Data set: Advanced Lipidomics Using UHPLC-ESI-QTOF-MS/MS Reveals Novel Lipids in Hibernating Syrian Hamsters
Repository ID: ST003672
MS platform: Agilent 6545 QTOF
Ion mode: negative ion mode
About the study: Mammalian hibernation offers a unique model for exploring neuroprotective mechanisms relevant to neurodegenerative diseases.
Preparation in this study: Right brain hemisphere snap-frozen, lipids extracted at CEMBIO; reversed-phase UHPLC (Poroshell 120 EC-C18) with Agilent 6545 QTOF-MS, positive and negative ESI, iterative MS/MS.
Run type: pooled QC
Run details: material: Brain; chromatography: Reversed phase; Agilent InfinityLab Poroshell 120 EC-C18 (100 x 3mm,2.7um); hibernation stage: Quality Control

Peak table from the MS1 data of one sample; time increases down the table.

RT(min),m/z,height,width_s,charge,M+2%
12.33,728.628,1.5e3,8,-,-
12.33,565.439,8.8e2,7,-,-
12.33,1445.944,8.8e2,7,-,-
12.33,625.567,7.7e2,10,-,-
12.33,670.590,3.8e3,3,1,43
12.33,729.634,3.7e3,4,1,-
12.33,748.606,3.1e3,3,1,-
12.33,702.614,2.6e3,4,-,-
12.33,1032.797,2.2e3,3,1,-
12.33,779.634,2.0e3,4,-,-
12.33,727.619,1.7e3,4,-,-
12.33,700.603,1.4e3,3,1,-
12.33,634.613,9.8e2,3,-,-
12.33,737.637,8.4e2,2,-,-
12.33,381.232,7.4e2,6,-,-
12.34,1471.962,3.0e3,4,1,-
12.34,664.624,1.8e3,4,1,-
12.34,1493.944,1.8e3,3,1,-
12.34,842.708,1.5e3,3,-,-
12.34,759.643,1.3e3,5,1,-
12.34,1006.782,1.2e3,3,1,-
12.34,120.039,1.0e3,3,-,-
12.34,704.602,1.0e3,4,-,-
12.34,633.458,1.0e3,36,-,-
12.35,982.782,1.5e3,2,1,-
12.35,732.626,1.3e3,5,-,-
12.35,871.687,1.3e3,3,-,-
12.35,1012.772,9.3e2,2,-,-
12.35,678.638,7.8e2,3,-,-
12.36,866.623,6.2e3,4,1,17
12.36,948.626,3.0e3,4,1,-
12.36,1008.799,3.0e3,3,1,-
12.36,1497.977,2.4e3,4,1,-
12.36,1519.960,1.5e3,3,1,-
12.36,607.553,1.4e3,2,-,-
12.36,814.633,1.2e3,3,-,-
12.36,891.692,1.0e3,5,-,-
12.36,1056.643,9.5e2,3,-,-
12.36,1112.634,9.1e2,3,-,-
12.36,242.965,8.0e2,23,-,-
12.37,854.708,3.6e3,3,1,-
12.37,892.638,3.3e3,4,1,-
12.37,1421.946,1.7e3,3,1,46
12.37,875.717,1.5e3,4,1,-
12.37,974.640,1.4e3,4,1,-
12.37,1030.627,1.4e3,4,1,-
12.37,758.607,1.2e3,4,-,-
12.37,796.567,1.1e3,31,-,-
12.37,1443.928,9.3e2,3,1,-
12.37,845.671,9.1e2,2,-,-
12.37,914.728,8.3e2,2,-,-
12.37,563.540,7.9e2,2,-,-
12.38,1040.801,1.7e3,4,1,-
12.38,1042.818,1.6e3,5,1,-
12.38,247.978,8.9e2,14,-,-
12.38,451.329,8.2e2,178,-,-
12.38,1547.992,7.7e2,2,-,-
12.38,639.556,3.5e3,3,1,-
12.38,1016.804,3.0e3,4,1,-
12.38,621.581,1.2e3,13,-,-
12.38,720.596,8.8e2,9,-,-
12.39,1447.963,2.8e3,4,1,-
12.39,1469.944,1.8e3,3,1,-
12.39,1039.792,9.2e2,4,-,-
12.40,641.527,4.2e3,3,1,36
12.40,309.278,2.8e3,4,1,-
12.41,1473.976,2.3e3,9,1,-
12.41,292.202,1.4e3,42,-,-
12.41,399.311,1.1e3,2,-,-
12.41,501.270,9.7e2,41,-,-
12.42,217.002,2.9e3,133,-,-
12.42,1496.963,1.3e3,6,-,-
12.42,796.702,1.0e3,4,1,-
12.42,799.675,8.5e2,7,-,-
12.43,659.537,3.0e3,3,1,38
12.43,693.479,1.9e3,56,-,-
12.43,772.656,8.6e2,9,-,-
12.43,1523.989,1.3e3,6,1,-
12.43,809.580,1.1e3,75,-,-
12.43,338.238,1.0e3,112,-,-
12.43,723.668,8.7e2,2,-,-
12.43,729.604,8.5e2,4,1,-
12.43,1546.978,7.9e2,2,-,-
12.43,712.573,7.9e2,3,-,-
12.43,522.276,7.6e2,2,-,-
12.43,892.603,7.4e2,14,-,-
12.44,1056.799,1.4e3,3,1,-
12.44,1014.787,1.3e3,5,1,-
12.45,696.649,5.4e3,4,1,-
12.45,652.604,1.5e3,13,-,-
12.45,699.626,1.2e3,4,-,-
12.45,1080.821,9.5e2,5,1,-
12.45,769.668,9.5e2,6,-,-
12.45,238.073,8.4e2,122,-,-
12.45,916.700,7.5e2,5,1,-
12.46,692.655,3.3e3,4,1,-
12.46,737.634,2.0e3,2,-,-
12.46,766.691,1.2e3,5,1,-
12.46,761.629,9.0e2,5,-,-
12.46,858.621,8.0e2,27,-,-
